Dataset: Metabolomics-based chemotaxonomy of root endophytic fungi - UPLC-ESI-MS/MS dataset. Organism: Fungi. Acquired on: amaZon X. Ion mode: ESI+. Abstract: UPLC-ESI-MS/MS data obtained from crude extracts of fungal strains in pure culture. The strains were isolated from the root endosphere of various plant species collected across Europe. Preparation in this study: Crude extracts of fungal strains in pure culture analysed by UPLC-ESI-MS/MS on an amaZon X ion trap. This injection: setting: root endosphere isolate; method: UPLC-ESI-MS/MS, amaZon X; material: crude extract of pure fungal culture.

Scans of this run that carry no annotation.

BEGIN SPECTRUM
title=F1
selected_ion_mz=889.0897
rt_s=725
377.2584 | 14,
383.0836 | 37,
415.1438 | 12,
455.1697 | 100,
456.1421 | 22,
481.2068 | 23,
482.2251 | 11,
529.2007 | 94,
530.1873 | 21,
641.1951 | 11,
755.3286 | 11,
773.2988 | 41,
774.3270 | 14,
775.3127 | 35,
776.3745 | 20,
869.3584 | 23,
870.3986 | 21,
871.4215 | 15
END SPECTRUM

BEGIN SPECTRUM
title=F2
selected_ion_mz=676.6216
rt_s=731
218.0379 | 10,
232.0602 | 10,
236.0602 | 4,
336.1093 | 81,
337.1475 | 13,
350.1166 | 49,
351.1412 | 7,
354.1489 | 6,
355.0839 | 3,
449.1951 | 14,
463.1873 | 33,
464.2056 | 6,
471.0551 | 6,
549.2245 | 46,
550.1736 | 5,
551.1237 | 5,
563.2219 | 100,
564.2242 | 25
END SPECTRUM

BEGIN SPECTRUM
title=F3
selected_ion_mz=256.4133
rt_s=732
100.0426 | 6,
102.0830 | 100,
109.0418 | 8,
111.1162 | 12,
116.0130 | 54,
121.0629 | 8,
125.0643 | 6,
130.0600 | 26,
139.9056 | 5,
144.0807 | 13,
158.0649 | 14,
161.9593 | 8,
172.1003 | 12,
186.1522 | 20,
201.0440 | 7,
212.0934 | 6,
214.1546 | 15,
233.7414 | 10
END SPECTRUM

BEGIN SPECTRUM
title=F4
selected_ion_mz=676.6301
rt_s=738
218.0714 | 11,
336.1109 | 85,
337.0977 | 17,
350.0828 | 40,
354.0770 | 8,
449.2276 | 17,
462.0769 | 12,
463.2095 | 17,
464.2624 | 8,
481.1964 | 14,
549.2328 | 57,
550.2036 | 7,
563.2297 | 100,
564.2278 | 24,
565.2194 | 7,
629.3195 | 6,
657.3473 | 10,
658.3385 | 9
END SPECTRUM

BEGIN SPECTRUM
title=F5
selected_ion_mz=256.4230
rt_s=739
102.1003 | 27,
110.9983 | 8,
123.0474 | 7,
125.0704 | 7,
135.0838 | 6,
143.0338 | 8,
157.0531 | 13,
169.0526 | 10,
171.1162 | 25,
173.0411 | 17,
184.9984 | 8,
187.1277 | 21,
195.1217 | 10,
213.1010 | 11,
214.0763 | 6,
219.1357 | 51,
237.1000 | 100,
238.1828 | 25
END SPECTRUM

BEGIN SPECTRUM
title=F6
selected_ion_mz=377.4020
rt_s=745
157.0505 | 31,
159.1384 | 29,
171.0668 | 26,
183.0450 | 18,
185.0823 | 19,
197.0540 | 15,
211.0815 | 15,
213.1080 | 14,
223.0887 | 13,
237.0866 | 17,
251.0971 | 55,
252.0720 | 15,
253.1094 | 46,
283.1375 | 20,
293.1496 | 100,
297.1432 | 16,
307.1758 | 22,
321.1449 | 14
END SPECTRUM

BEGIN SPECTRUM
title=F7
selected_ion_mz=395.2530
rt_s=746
187.0328 | 16,
239.0551 | 16,
249.1306 | 18,
251.1614 | 48,
267.1520 | 23,
268.0581 | 17,
269.1187 | 35,
283.1680 | 16,
293.0921 | 20,
307.1718 | 20,
309.2117 | 29,
311.1546 | 68,
325.0973 | 17,
349.2624 | 21,
366.2794 | 15,
375.2382 | 70,
376.3189 | 48,
377.2492 | 100
END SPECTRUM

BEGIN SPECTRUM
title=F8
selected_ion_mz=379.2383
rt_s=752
145.0295 | 36,
159.1025 | 25,
185.0426 | 27,
199.0715 | 41,
201.1461 | 17,
213.0449 | 20,
225.0682 | 17,
227.1653 | 18,
239.0974 | 21,
253.1432 | 100,
254.1516 | 19,
255.1054 | 22,
267.1548 | 16,
283.1265 | 23,
295.1751 | 75,
309.1733 | 89,
310.1381 | 19,
323.1917 | 18
END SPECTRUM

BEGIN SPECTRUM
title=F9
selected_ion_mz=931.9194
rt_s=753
311.0899 | 14,
415.1708 | 17,
425.1019 | 15,
426.2194 | 7,
455.1628 | 12,
481.2659 | 7,
497.1631 | 21,
529.1484 | 100,
530.1252 | 14,
553.1779 | 9,
571.1741 | 82,
572.1521 | 19,
643.1784 | 7,
685.2414 | 10,
817.3599 | 38,
818.3116 | 16,
819.3975 | 7,
913.3637 | 7
END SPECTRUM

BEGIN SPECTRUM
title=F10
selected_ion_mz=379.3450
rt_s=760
123.1414 | 16,
145.0693 | 33,
173.0349 | 33,
185.0815 | 25,
199.0770 | 28,
213.1075 | 16,
225.0536 | 21,
239.1281 | 17,
253.0884 | 71,
267.0899 | 19,
285.2372 | 17,
293.1237 | 29,
295.1532 | 86,
309.1618 | 100,
310.2211 | 26,
323.1558 | 20,
334.0720 | 25,
347.2709 | 24
END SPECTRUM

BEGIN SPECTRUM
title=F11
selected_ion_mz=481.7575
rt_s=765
355.1728 | 55,
356.1667 | 16,
357.1585 | 100,
358.1555 | 3
END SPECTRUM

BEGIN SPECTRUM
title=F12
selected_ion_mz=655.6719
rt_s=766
242.0303 | 39,
375.2575 | 100,
377.3233 | 53,
378.2594 | 34,
393.2533 | 49,
491.1298 | 28,
595.2264 | 28,
597.1998 | 27,
609.2726 | 25,
616.5215 | 28,
618.2756 | 46,
619.3705 | 40,
621.2736 | 29,
636.1803 | 55,
636.9857 | 25,
637.2726 | 29,
638.3693 | 76,
639.3396 | 57
END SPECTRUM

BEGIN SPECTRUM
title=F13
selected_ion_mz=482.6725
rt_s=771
283.1416 | 2,
313.2089 | 2,
355.1553 | 95,
356.1605 | 29,
357.1642 | 100,
358.1900 | 13,
393.1905 | 4,
407.2414 | 2,
423.1233 | 2,
435.1456 | 2,
440.2102 | 3,
463.1865 | 6,
463.3054 | 2,
464.2405 | 5,
465.2527 | 8,
466.1703 | 4
END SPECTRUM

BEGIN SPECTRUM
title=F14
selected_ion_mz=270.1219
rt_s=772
102.0543 | 31,
116.0844 | 21,
126.9904 | 20,
158.0970 | 39,
161.9722 | 21,
171.0442 | 36,
172.9959 | 25,
183.0894 | 30,
184.9962 | 32,
185.9677 | 21,
193.1157 | 17,
199.0461 | 22,
200.1626 | 21,
203.2093 | 33,
213.1099 | 68,
228.1720 | 92,
233.0531 | 21,
251.0925 | 100
END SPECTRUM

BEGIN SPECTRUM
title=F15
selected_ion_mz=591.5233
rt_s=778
377.3398 | 5,
411.3129 | 100,
412.2712 | 28,
429.3470 | 14,
430.2700 | 4,
553.3066 | 3,
554.2599 | 6
END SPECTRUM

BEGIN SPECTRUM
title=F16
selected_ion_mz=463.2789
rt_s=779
185.0345 | 53,
186.0119 | 9,
214.9906 | 6,
254.0493 | 6,
257.9998 | 100,
258.9921 | 13,
335.2169 | 24,
353.0945 | 35,
354.1104 | 19,
355.2029 | 34,
425.2509 | 14,
429.1359 | 7,
431.2480 | 8,
443.2628 | 37,
444.2532 | 16,
445.1628 | 25,
446.2367 | 19,
447.1742 | 11
END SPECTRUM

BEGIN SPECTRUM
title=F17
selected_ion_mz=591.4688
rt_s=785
334.1173 | 10,
377.2114 | 6,
391.1939 | 7,
411.3181 | 100,
412.3186 | 28,
427.2328 | 5,
429.3633 | 18,
441.2361 | 6,
531.1481 | 4,
553.3280 | 11,
554.3524 | 27,
555.3341 | 8,
558.2939 | 26,
572.2709 | 16,
573.0679 | 8,
573.3867 | 17,
574.3197 | 14,
575.8337 | 6
END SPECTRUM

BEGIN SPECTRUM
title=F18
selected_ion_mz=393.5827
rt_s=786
173.1502 | 7,
213.9908 | 9,
239.0905 | 8,
251.0976 | 19,
255.0836 | 8,
267.0563 | 35,
268.0946 | 32,
269.1140 | 15,
291.1704 | 8,
305.1619 | 10,
309.1796 | 30,
323.1317 | 12,
333.1812 | 8,
335.1725 | 11,
365.2059 | 11,
374.2171 | 8,
375.2502 | 100,
376.1808 | 20
END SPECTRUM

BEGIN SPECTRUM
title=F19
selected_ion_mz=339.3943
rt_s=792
135.1062 | 5,
149.0868 | 4,
171.0785 | 4,
185.0580 | 4,
191.1284 | 4,
199.1443 | 8,
205.0504 | 5,
209.1272 | 5,
213.0936 | 7,
219.1464 | 6,
227.1003 | 4,
237.1208 | 7,
255.1532 | 9,
269.1592 | 9,
303.2498 | 35,
304.2742 | 14,
321.2675 | 100,
322.2270 | 15
END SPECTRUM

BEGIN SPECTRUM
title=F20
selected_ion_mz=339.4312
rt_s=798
137.1074 | 10,
138.9926 | 16,
143.0195 | 9,
153.1187 | 10,
156.8658 | 13,
181.1154 | 12,
212.8219 | 11,
227.2363 | 12,
228.2116 | 7,
255.0965 | 10,
265.2279 | 20,
268.2718 | 7,
303.1441 | 20,
303.3226 | 14,
321.2051 | 100,
321.9315 | 10,
322.2364 | 24,
323.1998 | 19
END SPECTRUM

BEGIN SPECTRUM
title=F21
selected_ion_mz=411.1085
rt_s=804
157.0443 | 8,
189.9987 | 7,
191.0251 | 15,
211.0983 | 10,
213.1323 | 7,
215.0762 | 8,
265.1084 | 10,
267.1694 | 26,
269.1663 | 8,
283.1087 | 17,
285.1643 | 10,
323.1180 | 8,
327.0894 | 7,
351.2601 | 8,
363.0760 | 9,
391.2086 | 38,
392.0835 | 9,
393.2393 | 100
END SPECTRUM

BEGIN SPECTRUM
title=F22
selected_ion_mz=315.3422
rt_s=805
133.0504 | 62,
135.0219 | 38,
143.0121 | 40,
144.9810 | 78,
146.8185 | 39,
147.0219 | 30,
157.0226 | 81,
173.1072 | 66,
185.0917 | 78,
188.9675 | 31,
190.9512 | 51,
199.0475 | 100,
213.1646 | 62,
231.0702 | 37,
245.1826 | 35,
259.0620 | 40,
269.2331 | 42,
296.2286 | 29
END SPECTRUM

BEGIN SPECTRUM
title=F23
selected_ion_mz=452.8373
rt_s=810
172.1168 | 5,
184.1389 | 4,
310.3157 | 14,
311.3457 | 3,
312.3464 | 100,
313.3391 | 17,
314.2589 | 4
END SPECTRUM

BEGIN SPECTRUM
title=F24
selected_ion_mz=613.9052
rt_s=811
257.2321 | 24,
313.0792 | 18,
331.0746 | 56,
333.1890 | 22,
335.1771 | 37,
377.3059 | 25,
393.1817 | 27,
394.4284 | 22,
521.3788 | 23,
524.3872 | 23,
566.1347 | 18,
570.3674 | 19,
587.2235 | 21,
594.2443 | 48,
594.5155 | 30,
595.4185 | 100,
596.3770 | 32,
597.3622 | 72
END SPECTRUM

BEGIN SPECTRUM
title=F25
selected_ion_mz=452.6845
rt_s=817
172.1322 | 6,
184.1372 | 5,
184.8433 | 4,
244.1847 | 3,
272.2359 | 2,
310.3532 | 10,
311.3009 | 4,
312.3398 | 100,
313.3510 | 24,
314.2855 | 2,
409.2525 | 7,
411.0937 | 3,
415.1738 | 2,
432.2994 | 2,
433.2941 | 3,
434.4760 | 3,
435.2003 | 2,
437.5031 | 2
END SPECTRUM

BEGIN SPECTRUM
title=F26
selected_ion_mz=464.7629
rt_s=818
338.0983 | 3,
355.1351 | 100,
356.1631 | 22,
357.1109 | 19,
364.1231 | 3,
375.2099 | 4,
410.3975 | 3,
420.3301 | 3,
421.2050 | 7,
428.9443 | 5,
433.2418 | 3,
435.3392 | 3,
445.3153 | 6,
446.1037 | 3,
447.2010 | 15,
448.2152 | 6,
449.2525 | 3,
455.6573 | 5
END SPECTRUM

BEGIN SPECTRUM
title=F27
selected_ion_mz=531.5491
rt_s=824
190.9934 | 5,
195.0259 | 100,
196.0221 | 11,
197.0837 | 3,
244.9907 | 4,
250.9891 | 42,
251.9566 | 4,
252.1577 | 5,
337.2964 | 20,
338.2761 | 8,
339.1860 | 2,
341.1470 | 2,
359.1790 | 18,
360.2909 | 7,
395.0979 | 3,
512.0948 | 3,
513.2498 | 6,
529.2239 | 4
END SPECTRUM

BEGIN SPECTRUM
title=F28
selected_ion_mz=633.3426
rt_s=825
499.1516 | 6,
500.2244 | 2,
573.3571 | 3,
601.1837 | 100,
602.1732 | 36,
603.1307 | 14,
631.3669 | 4
END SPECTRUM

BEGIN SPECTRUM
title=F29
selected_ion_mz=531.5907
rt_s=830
195.0391 | 100,
207.0121 | 13,
243.2092 | 10,
251.0464 | 58,
254.1466 | 9,
308.8343 | 8,
337.2015 | 23,
349.1129 | 11,
359.2035 | 30,
389.1783 | 9,
455.2406 | 8,
491.1484 | 9,
498.2891 | 10,
504.3402 | 11,
512.5005 | 20,
513.2861 | 13,
515.2679 | 10,
523.1786 | 9
END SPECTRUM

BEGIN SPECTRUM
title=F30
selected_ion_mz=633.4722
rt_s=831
295.9600 | 5,
337.1631 | 5,
453.2732 | 6,
499.1338 | 9,
500.1398 | 5,
532.1626 | 4,
545.3317 | 4,
561.2875 | 3,
573.2311 | 3,
596.3339 | 5,
600.3221 | 4,
601.1281 | 100,
601.3445 | 15,
602.1461 | 33,
603.1805 | 11,
615.2405 | 8,
616.1392 | 4,
631.3912 | 10
END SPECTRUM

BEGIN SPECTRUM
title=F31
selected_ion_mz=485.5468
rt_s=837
199.0882 | 26,
200.1468 | 29,
226.1781 | 35,
228.1468 | 22,
245.1156 | 40,
255.0612 | 100,
256.3033 | 22,
257.0697 | 56,
314.9305 | 22,
315.1638 | 27,
316.3660 | 22,
343.9908 | 22,
413.1824 | 41,
430.2094 | 30,
441.1781 | 36,
465.3658 | 48,
467.1452 | 61,
469.2648 | 58
END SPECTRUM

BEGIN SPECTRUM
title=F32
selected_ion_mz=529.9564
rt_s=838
195.0336 | 41,
251.0487 | 53,
262.1470 | 31,
272.9599 | 32,
281.0651 | 40,
337.3030 | 63,
360.0540 | 26,
390.7416 | 35,
401.1891 | 27,
419.2371 | 92,
425.4606 | 100,
446.9907 | 38,
461.3060 | 27,
472.2704 | 79,
483.1896 | 56,
510.2094 | 42,
510.8968 | 32,
521.1179 | 29
END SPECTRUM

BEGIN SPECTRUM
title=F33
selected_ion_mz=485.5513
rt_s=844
228.1674 | 6,
255.0528 | 10,
256.0736 | 13,
283.1265 | 6,
313.2364 | 100,
314.2062 | 30,
315.1655 | 11,
360.3690 | 6,
361.1184 | 7,
394.2974 | 8,
422.2250 | 6,
441.1891 | 5,
454.1677 | 7,
455.2026 | 5,
466.2730 | 24,
466.7215 | 5,
467.0812 | 16,
467.3782 | 8
END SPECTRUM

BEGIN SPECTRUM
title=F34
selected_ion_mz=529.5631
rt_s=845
393.2447 | 23,
395.2581 | 23,
419.1229 | 30,
457.1734 | 34,
483.2434 | 63,
484.2902 | 26,
485.1392 | 59,
488.0878 | 30,
493.1291 | 20,
499.3095 | 42,
507.9728 | 28,
510.2222 | 100,
511.2264 | 61,
512.2837 | 48,
513.2626 | 23,
514.2010 | 23,
518.8234 | 30,
524.4252 | 20
END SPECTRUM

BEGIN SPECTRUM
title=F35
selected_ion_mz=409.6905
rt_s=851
133.0634 | 6,
189.0157 | 15,
203.0317 | 6,
217.0216 | 6,
229.0296 | 8,
257.1397 | 9,
267.0963 | 12,
269.0912 | 6,
283.1054 | 22,
284.0596 | 9,
285.1168 | 100,
286.1360 | 12,
297.0795 | 8,
321.1701 | 7,
325.1868 | 7,
339.1752 | 27,
391.2499 | 5,
393.2371 | 7
END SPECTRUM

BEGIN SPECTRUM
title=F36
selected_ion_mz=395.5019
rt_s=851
241.0907 | 9,
251.0945 | 26,
253.1075 | 8,
265.1913 | 8,
269.1226 | 34,
270.1060 | 16,
271.1111 | 13,
283.1176 | 10,
293.1076 | 34,
297.2715 | 8,
307.1112 | 16,
308.2301 | 8,
311.1687 | 85,
312.1586 | 18,
325.2205 | 22,
349.2106 | 8,
377.2868 | 100,
378.1895 | 15
END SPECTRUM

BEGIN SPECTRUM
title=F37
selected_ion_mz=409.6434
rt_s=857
167.0963 | 15,
190.0020 | 47,
267.0867 | 12,
269.0632 | 21,
281.0867 | 12,
283.0740 | 86,
285.1005 | 100,
286.0968 | 18,
321.2657 | 24,
323.1032 | 15,
339.1907 | 31,
351.1390 | 13,
363.2675 | 18,
367.1761 | 14,
390.2164 | 21,
391.1777 | 36,
392.1758 | 18,
393.2200 | 21
END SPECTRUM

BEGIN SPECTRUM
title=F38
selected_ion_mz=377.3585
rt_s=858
155.0336 | 10,
183.1185 | 8,
197.0211 | 14,
209.0527 | 8,
213.1272 | 14,
237.0408 | 11,
249.0684 | 12,
251.0980 | 43,
253.0699 | 26,
265.1432 | 25,
269.0967 | 11,
279.1340 | 8,
283.2004 | 17,
293.1454 | 100,
294.1965 | 9,
297.1501 | 18,
307.1353 | 22,
321.2645 | 8
END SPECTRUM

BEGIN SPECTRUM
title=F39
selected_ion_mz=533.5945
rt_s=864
181.0499 | 5,
195.0180 | 100,
196.0342 | 9,
220.9971 | 5,
251.0596 | 48,
252.0446 | 5,
307.9197 | 8,
339.2150 | 18,
340.2311 | 8,
361.2233 | 10,
391.0298 | 8,
420.8965 | 9,
421.3038 | 6,
447.3077 | 4,
465.2249 | 7,
486.2335 | 5,
486.9866 | 5,
514.2993 | 7
END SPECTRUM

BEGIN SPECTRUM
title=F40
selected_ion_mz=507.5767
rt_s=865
195.0108 | 100,
221.9906 | 13,
251.0318 | 76,
305.0257 | 12,
313.2450 | 19,
335.1655 | 15,
375.1820 | 13,
376.2961 | 13,
384.1154 | 12,
429.9905 | 19,
448.9905 | 13,
473.3656 | 13,
477.1696 | 23,
477.4881 | 13,
488.2815 | 19,
490.2804 | 19,
491.2548 | 16,
491.5571 | 15
END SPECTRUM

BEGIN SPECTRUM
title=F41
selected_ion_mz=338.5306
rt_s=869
107.0493 | 10,
109.0568 | 8,
121.1179 | 7,
135.0819 | 9,
149.0892 | 13,
163.1498 | 7,
177.1603 | 9,
191.1033 | 11,
212.1403 | 8,
219.1660 | 8,
226.1469 | 6,
247.1751 | 8,
254.2769 | 8,
282.1722 | 7,
303.2363 | 100,
304.2023 | 17,
321.2473 | 98,
322.2366 | 23
END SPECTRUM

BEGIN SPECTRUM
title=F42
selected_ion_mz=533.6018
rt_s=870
195.0240 | 100,
251.0883 | 68,
254.9978 | 29,
255.2792 | 23,
307.8383 | 21,
361.2953 | 36,
363.1957 | 20,
383.3227 | 31,
391.0943 | 25,
394.2482 | 23,
420.8760 | 30,
421.2816 | 45,
422.1645 | 20,
461.3842 | 18,
489.1969 | 50,
514.2936 | 22,
515.3237 | 25,
516.2524 | 22
END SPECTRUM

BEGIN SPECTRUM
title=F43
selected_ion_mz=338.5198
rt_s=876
109.0615 | 7,
121.1180 | 5,
135.0709 | 7,
149.0905 | 13,
163.0323 | 10,
165.1334 | 5,
177.0714 | 9,
181.1324 | 6,
191.2230 | 5,
193.1603 | 4,
212.2056 | 5,
240.1728 | 6,
254.1996 | 5,
268.2268 | 5,
303.2296 | 81,
304.2655 | 11,
321.2429 | 100,
322.2432 | 14
END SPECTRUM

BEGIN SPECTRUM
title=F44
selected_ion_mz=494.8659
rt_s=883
242.1957 | 5,
268.1942 | 7,
270.2774 | 100,
271.2530 | 26,
283.0236 | 6,
298.2975 | 13,
300.0139 | 6,
315.1584 | 4,
367.2939 | 6,
419.1614 | 6,
447.9353 | 4,
448.2190 | 7,
449.1911 | 6,
455.2352 | 6,
476.3544 | 7,
477.2422 | 6,
478.2094 | 5,
479.0016 | 4
END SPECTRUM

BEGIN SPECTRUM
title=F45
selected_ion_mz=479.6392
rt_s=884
156.9592 | 6,
197.0142 | 100,
198.0419 | 8,
206.1781 | 7,
236.1155 | 7,
267.0867 | 7,
328.2093 | 7,
353.1033 | 8,
355.2208 | 14,
365.1551 | 7,
393.2410 | 16,
421.1189 | 6,
436.0850 | 7,
451.1813 | 11,
460.3314 | 9,
462.3339 | 8,
463.2525 | 7,
463.5573 | 8
END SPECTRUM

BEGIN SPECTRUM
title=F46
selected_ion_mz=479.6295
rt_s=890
183.0076 | 5,
194.0231 | 6,
197.0495 | 100,
198.0375 | 17,
239.1820 | 8,
259.0220 | 6,
279.2718 | 6,
315.0479 | 10,
339.1791 | 6,
355.0079 | 5,
355.2067 | 8,
375.2112 | 5,
381.4028 | 5,
431.2565 | 14,
461.2089 | 11,
462.3112 | 10,
463.3365 | 10,
476.0850 | 5
END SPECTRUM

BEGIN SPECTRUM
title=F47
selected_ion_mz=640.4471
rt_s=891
233.0726 | 7,
251.0848 | 6,
283.2577 | 8,
447.2760 | 13,
485.2373 | 8,
487.1877 | 8,
505.2447 | 7,
536.3115 | 7,
544.3965 | 6,
583.1783 | 15,
587.2100 | 7,
622.8575 | 7,
623.3490 | 100,
623.9109 | 7,
624.3671 | 17,
629.2164 | 19,
629.5444 | 11,
629.7885 | 15
END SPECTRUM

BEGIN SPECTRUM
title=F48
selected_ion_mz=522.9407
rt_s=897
269.3054 | 2,
270.2579 | 79,
271.2243 | 14,
272.0632 | 2,
296.3527 | 4,
298.2926 | 100,
299.3580 | 20,
504.8667 | 2
END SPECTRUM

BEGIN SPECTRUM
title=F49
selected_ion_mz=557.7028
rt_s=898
164.0220 | 40,
192.9907 | 25,
236.9276 | 31,
302.0841 | 41,
371.3031 | 55,
374.2719 | 60,
383.1784 | 66,
431.2668 | 98,
441.2405 | 37,
451.1467 | 43,
504.1468 | 100,
514.6153 | 73,
515.3348 | 67,
522.1786 | 67,
528.2725 | 59,
538.6467 | 43,
541.3357 | 32,
549.5848 | 98
END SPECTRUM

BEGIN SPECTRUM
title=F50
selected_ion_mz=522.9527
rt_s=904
255.0046 | 4,
265.1094 | 2,
270.2609 | 80,
271.1985 | 12,
287.0143 | 3,
296.3257 | 2,
298.3121 | 100,
299.2427 | 16,
351.2281 | 2,
385.2954 | 3,
393.2476 | 3,
411.2718 | 2,
491.2189 | 4,
503.3185 | 3,
504.7190 | 3,
505.2986 | 20,
505.9620 | 3,
506.2943 | 8
END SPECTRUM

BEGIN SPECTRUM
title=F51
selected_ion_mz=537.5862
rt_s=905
197.0267 | 18,
213.1042 | 7,
255.1088 | 100,
256.0788 | 13,
257.0380 | 3,
284.2632 | 3,
298.2916 | 7,
478.1996 | 2,
490.4650 | 3,
491.1876 | 4
END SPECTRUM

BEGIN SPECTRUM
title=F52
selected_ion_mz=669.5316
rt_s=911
232.0248 | 21,
233.0830 | 17,
271.2095 | 21,
333.0873 | 100,
335.1466 | 39,
389.1632 | 93,
390.1019 | 23,
391.0748 | 17,
427.3175 | 23,
429.2906 | 35,
477.1782 | 22,
506.0530 | 19,
543.2222 | 24,
543.5497 | 17,
583.2638 | 32,
650.3580 | 21,
658.2156 | 23,
660.2202 | 38
END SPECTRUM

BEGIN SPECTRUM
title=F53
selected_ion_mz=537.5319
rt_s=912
197.0482 | 8,
212.9636 | 5,
255.1085 | 100,
256.0544 | 7,
257.0693 | 2,
284.2966 | 13,
285.2126 | 4,
286.9940 | 2,
298.2897 | 14,
299.2570 | 5,
312.3498 | 2,
351.0856 | 6,
371.3656 | 3,
491.1868 | 4,
497.2532 | 9,
519.1168 | 2
END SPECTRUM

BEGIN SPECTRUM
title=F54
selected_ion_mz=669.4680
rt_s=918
233.1278 | 3,
300.3401 | 4,
330.0576 | 4,
331.0559 | 4,
333.1170 | 100,
334.1129 | 14,
335.1113 | 6,
337.1863 | 4,
338.1235 | 3,
389.1497 | 42,
390.1492 | 12,
391.1873 | 6,
438.1683 | 4,
525.3345 | 5,
595.4259 | 4,
608.3175 | 6,
659.0425 | 8,
660.9294 | 3
END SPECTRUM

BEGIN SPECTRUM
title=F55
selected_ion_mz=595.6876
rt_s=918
255.1169 | 22,
256.1069 | 4,
271.0780 | 21,
272.0272 | 2,
273.1451 | 3,
313.1420 | 100,
314.1449 | 13,
315.0745 | 3
END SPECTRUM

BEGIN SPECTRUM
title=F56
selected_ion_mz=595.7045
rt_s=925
213.0482 | 5,
255.0757 | 26,
271.0591 | 21,
272.0780 | 3,
313.1122 | 100,
314.1400 | 16
END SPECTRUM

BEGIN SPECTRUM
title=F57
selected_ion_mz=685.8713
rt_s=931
230.9908 | 11,
304.9607 | 5,
321.2093 | 5,
331.0826 | 7,
349.9901 | 4,
383.3034 | 7,
405.1408 | 56,
429.0569 | 3,
484.4929 | 5,
493.3672 | 6,
515.3151 | 100,
546.4277 | 4,
558.2738 | 10,
596.4592 | 3,
598.3032 | 16,
603.4910 | 8,
664.2862 | 5,
666.4594 | 7
END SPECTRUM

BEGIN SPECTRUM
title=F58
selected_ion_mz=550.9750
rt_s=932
296.2529 | 17,
297.1104 | 4,
298.3376 | 100,
299.3298 | 27,
300.3267 | 3,
377.2483 | 4,
393.2895 | 5,
425.0303 | 4,
435.2821 | 5,
459.2420 | 3,
465.1805 | 3,
493.2980 | 13,
505.3951 | 4,
515.1783 | 3,
515.7159 | 3,
532.2391 | 3,
534.2990 | 3,
535.3986 | 3
END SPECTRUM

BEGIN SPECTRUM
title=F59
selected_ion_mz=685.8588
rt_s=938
291.1164 | 51,
354.3032 | 25,
354.9631 | 32,
375.1155 | 23,
389.1156 | 20,
405.0854 | 26,
405.2474 | 23,
482.4595 | 27,
515.3463 | 100,
537.4547 | 36,
541.5181 | 24,
625.2722 | 30,
626.2094 | 74,
629.4633 | 21,
649.3658 | 22,
661.9593 | 50,
664.2718 | 32,
682.5219 | 20
END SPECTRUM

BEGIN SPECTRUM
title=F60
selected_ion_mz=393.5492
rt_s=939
173.0258 | 4,
199.0354 | 10,
211.0128 | 6,
227.0651 | 4,
251.2001 | 5,
253.0577 | 3,
267.1260 | 18,
268.1369 | 100,
269.1038 | 36,
270.0707 | 8,
279.0698 | 4,
291.0282 | 3,
305.0402 | 4,
309.1485 | 6,
323.1128 | 4,
335.1675 | 13,
336.0469 | 5,
375.3333 | 4
END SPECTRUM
